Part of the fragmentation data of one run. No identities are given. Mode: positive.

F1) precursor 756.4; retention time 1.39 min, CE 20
strong (>30%): 288.2 290.3 388.2
medium (5-30%): 255.2 271.2 272.2 273.2 289.2 291.3 306.2 308.3 386.2 389.2

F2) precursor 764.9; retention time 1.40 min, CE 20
strong (>30%): 288.2 289.2 290.3 388.2

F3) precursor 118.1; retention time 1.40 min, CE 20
strong (>30%): 72.1

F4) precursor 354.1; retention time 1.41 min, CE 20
strong (>30%): 274.1 354.1

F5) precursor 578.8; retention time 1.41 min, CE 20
strong (>30%): 271.2 288.2

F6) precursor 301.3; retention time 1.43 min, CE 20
strong (>30%): 113.1

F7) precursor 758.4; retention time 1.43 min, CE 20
strong (>30%): 271.2 288.2 290.3 388.2
medium (5-30%): 116.0 272.2 273.2 289.2 291.3 308.3 389.2

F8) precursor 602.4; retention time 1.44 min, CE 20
strong (>30%): 602.4

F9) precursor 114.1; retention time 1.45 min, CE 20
strong (>30%): 70.1 114.1

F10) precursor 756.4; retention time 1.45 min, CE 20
strong (>30%): 271.2 288.2 290.3 388.2
medium (5-30%): 272.2 273.2 289.2 291.3 308.3 386.2 389.2

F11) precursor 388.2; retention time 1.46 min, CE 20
strong (>30%): 126.0

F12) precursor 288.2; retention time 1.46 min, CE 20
strong (>30%): 131.1 159.1 253.2 271.2

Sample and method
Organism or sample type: Homo sapiens
Instrument: Bruker Impact II QqTOF
Preparation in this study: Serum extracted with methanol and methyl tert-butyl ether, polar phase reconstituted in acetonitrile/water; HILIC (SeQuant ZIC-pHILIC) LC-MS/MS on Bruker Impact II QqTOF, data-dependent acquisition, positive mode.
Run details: material: serum; method: HILIC; SeQuant ZIC-pHILIC Column; Bruker Impact II QqTOF; clinical group: compensated NAFLD-related cirrhosis; chromatography: HILIC; SeQuant ZIC-pHILIC Column
Project: Cirrhosis-related metabolomics study
